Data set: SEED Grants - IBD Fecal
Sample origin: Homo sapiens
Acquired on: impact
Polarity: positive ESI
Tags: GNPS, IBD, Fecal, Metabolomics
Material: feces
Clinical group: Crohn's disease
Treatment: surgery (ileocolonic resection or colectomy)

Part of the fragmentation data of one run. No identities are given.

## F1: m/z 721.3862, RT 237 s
strong (>30%): 721.384
medium (5-30%): 133.086 718.373 718.878 719.376
weak (<5%): 89.060 437.235 481.260 525.286 719.879

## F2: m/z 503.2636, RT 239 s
strong (>30%): 501.254 501.594 503.262
medium (5-30%): 133.084 251.078 277.094 393.208 437.232 481.258 482.261

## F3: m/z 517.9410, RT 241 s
strong (>30%): 515.930 516.265 517.936
medium (5-30%): 233.071 277.094 305.158 393.210 398.340 437.237 481.257

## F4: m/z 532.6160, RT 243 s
strong (>30%): 437.231 530.606 530.939 532.610
medium (5-30%): 89.062 133.085 349.183 393.205 481.258 525.282

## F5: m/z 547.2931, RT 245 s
strong (>30%): 545.281 545.616 547.289
medium (5-30%): 89.062 261.128 349.183 393.206 437.231 481.260 525.284

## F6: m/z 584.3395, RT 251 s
strong (>30%): 343.163
medium (5-30%): 89.060 133.086 464.216 465.223
weak (<5%): 87.045 177.110 344.164 467.239 558.011

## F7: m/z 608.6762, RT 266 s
strong (>30%): 133.086 180.101 303.167
medium (5-30%): 89.061 102.068 124.078 177.110 181.102 301.152 304.169

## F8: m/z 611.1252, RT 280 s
strong (>30%): 89.062 102.069 124.084 133.088 177.115
medium (5-30%): 58.046 73.032 144.079 146.098 166.091

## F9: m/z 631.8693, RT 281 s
strong (>30%): 89.063 124.083 133.088 144.079 177.116
medium (5-30%): 80.056 102.069 146.096 166.092 188.104

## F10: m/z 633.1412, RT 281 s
strong (>30%): 89.063 102.070 124.084 133.089 177.115
medium (5-30%): 73.032 80.057 144.081 146.098 188.106

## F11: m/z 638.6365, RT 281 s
strong (>30%): 89.064 102.071 124.084 133.089 166.094 177.115
medium (5-30%): 144.079 146.096 155.104 168.109

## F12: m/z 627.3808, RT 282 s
strong (>30%): 624.043
medium (5-30%): 73.033 89.062 102.073 124.082 133.089 144.078 166.095 177.117 625.042

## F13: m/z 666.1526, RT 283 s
strong (>30%): 89.063 102.071 124.084 133.089 146.097 177.116
medium (5-30%): 144.080 155.104 166.093 188.108

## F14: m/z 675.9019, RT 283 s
strong (>30%): 89.063 102.070 124.084 133.088 144.080 166.095 177.116
medium (5-30%): 146.098 155.103 221.140

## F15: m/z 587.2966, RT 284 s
strong (>30%): 462.210 463.217 464.225
medium (5-30%): 343.172 344.181 360.213 404.205 419.226 465.233 587.294

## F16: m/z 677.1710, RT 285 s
strong (>30%): 89.063 102.070 124.083 133.089 177.116
medium (5-30%): 80.058 87.047 144.079 146.097 155.104

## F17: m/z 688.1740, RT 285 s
strong (>30%): 89.063 102.071 124.084 133.089 177.116
medium (5-30%): 80.058 146.098 155.104 166.094 221.142

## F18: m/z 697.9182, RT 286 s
strong (>30%): 89.063 124.084 133.089 177.116
medium (5-30%): 102.071 144.080 146.099 155.102 166.094 221.142

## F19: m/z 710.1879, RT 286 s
strong (>30%): 89.063 102.071 124.084 133.089 177.116
medium (5-30%): 80.058 144.080 146.097 155.103 166.093

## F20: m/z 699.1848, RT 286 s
strong (>30%): 89.063 102.071 124.084 133.089 146.097 177.115
medium (5-30%): 80.057 131.073 144.080 155.102

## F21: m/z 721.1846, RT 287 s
strong (>30%): 89.062 102.070 124.084 133.089 177.115
medium (5-30%): 144.080 146.097 155.103 166.094 188.108

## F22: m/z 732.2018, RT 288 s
strong (>30%): 89.063 124.084 133.089 177.115
medium (5-30%): 80.057 102.070 144.079 146.097 166.093 221.143

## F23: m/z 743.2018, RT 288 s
strong (>30%): 89.063 124.083 133.089 177.116
medium (5-30%): 102.071 144.081 146.098 155.101 166.093 188.106

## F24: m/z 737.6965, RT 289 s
strong (>30%): 89.063 133.088 144.080 177.115
medium (5-30%): 102.070 124.084 146.097 166.094 168.110 221.141

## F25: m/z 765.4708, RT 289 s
strong (>30%): 89.062 102.070 124.083 133.088 146.096 177.115
medium (5-30%): 87.047 144.079 166.093 221.142

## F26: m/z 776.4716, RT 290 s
strong (>30%): 89.062 102.070 124.083 133.088 177.115
medium (5-30%): 144.078 146.096 155.102 166.094 221.139

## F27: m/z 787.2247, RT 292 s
strong (>30%): 89.062 102.069 124.081 133.087 177.114
medium (5-30%): 73.030 144.079 146.094 155.102 210.119

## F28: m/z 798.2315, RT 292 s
strong (>30%): 89.061 124.082 133.087 177.114
medium (5-30%): 80.056 87.046 102.069 144.079 146.095 166.091

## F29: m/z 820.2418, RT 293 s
strong (>30%): 89.062 102.069 124.082 133.086 146.093 177.113
medium (5-30%): 144.077 166.092 188.105 221.138

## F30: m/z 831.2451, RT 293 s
strong (>30%): 89.061 124.082 133.087 177.112
medium (5-30%): 102.069 144.077 146.094 155.100 166.091 221.138

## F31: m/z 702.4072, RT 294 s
strong (>30%): 89.061 102.069 124.081 133.087 144.078 177.113
medium (5-30%): 146.095 166.091 188.104 221.139

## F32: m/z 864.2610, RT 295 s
strong (>30%): 89.061 124.083 133.086 177.113
medium (5-30%): 102.069 144.077 146.094 155.100 166.090 188.104

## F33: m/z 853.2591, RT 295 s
strong (>30%): 89.061 124.082 133.087 177.113
medium (5-30%): 102.068 144.079 146.093 155.101 166.090 221.140

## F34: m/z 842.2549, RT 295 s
strong (>30%): 124.082 133.087 177.114
medium (5-30%): 89.061 102.068 144.077 146.093 166.092 188.105 221.142

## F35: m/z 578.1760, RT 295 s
strong (>30%): 89.061 102.069 124.082 133.087 177.113
medium (5-30%): 73.030 80.056 87.045 144.078 146.094

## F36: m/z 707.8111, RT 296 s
strong (>30%): 89.061 102.068 124.081 133.086 177.111
medium (5-30%): 73.030 144.077 146.093 166.090 704.793

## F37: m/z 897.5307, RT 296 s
strong (>30%): 89.061 133.086 177.111
medium (5-30%): 102.068 124.082 144.078 146.093 166.089 168.107 221.138

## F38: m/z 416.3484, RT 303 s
strong (>30%): 416.347
medium (5-30%): 147.112 161.131 255.209 273.218 398.338 399.341
weak (<5%): 114.090 274.221 295.143

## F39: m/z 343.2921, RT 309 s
strong (>30%): 240.229
medium (5-30%): 183.172 241.234
weak (<5%): 240.192

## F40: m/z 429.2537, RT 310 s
strong (>30%): 355.260 429.256
medium (5-30%): 199.145 200.153 241.194 356.265 373.273 411.217

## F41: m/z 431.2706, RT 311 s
strong (>30%): 431.272
medium (5-30%): 355.259
weak (<5%): 159.119 213.158 214.164 356.260 393.207 411.216 412.217 429.226

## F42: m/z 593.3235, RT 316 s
strong (>30%): 180.100 303.166
medium (5-30%): 124.075 181.104 301.151 304.169 343.161 344.167 468.245
weak (<5%): 469.243

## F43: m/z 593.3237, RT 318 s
strong (>30%): 180.100 303.167
medium (5-30%): 124.075 181.102 301.151 304.170 343.161 344.166 468.246
weak (<5%): 164.067

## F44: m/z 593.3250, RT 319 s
strong (>30%): 180.100 303.167
medium (5-30%): 124.075 181.104 301.152 304.170 343.161 344.167 468.243
weak (<5%): 469.248

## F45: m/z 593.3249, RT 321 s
strong (>30%): 180.100 303.167
medium (5-30%): 124.075 181.103 301.152 304.170 343.161 344.168 468.243
weak (<5%): 469.248

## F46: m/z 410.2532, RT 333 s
strong (>30%): 337.250 355.258
medium (5-30%): 107.086 161.134 173.128 227.144 247.164 319.241 356.260 373.268

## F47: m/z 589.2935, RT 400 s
strong (>30%): 180.101 301.151
medium (5-30%): 299.134 302.154 303.165 466.227
weak (<5%): 181.106 467.235

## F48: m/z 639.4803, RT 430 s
strong (>30%): 339.218 357.229 375.240
medium (5-30%): 321.207 340.221 358.232 376.239 639.481
weak (<5%): 341.218 359.234

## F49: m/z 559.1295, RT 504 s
strong (>30%): 559.127
weak (<5%): 559.416

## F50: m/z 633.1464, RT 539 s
strong (>30%): 633.144
medium (5-30%): 184.890 223.064 224.064 357.066

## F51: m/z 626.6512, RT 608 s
strong (>30%): 623.029 624.033
medium (5-30%): 190.904 478.988 541.005 625.032
weak (<5%): 393.967 414.981 456.986 622.020

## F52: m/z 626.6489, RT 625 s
strong (>30%): 623.031 624.033
medium (5-30%): 190.902 394.973 476.999 478.993 541.009 542.012 559.022 625.035

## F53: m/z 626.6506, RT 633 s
strong (>30%): 623.030 624.033
medium (5-30%): 190.902 478.990 541.006 542.017 622.033 625.034
weak (<5%): 559.023 560.021
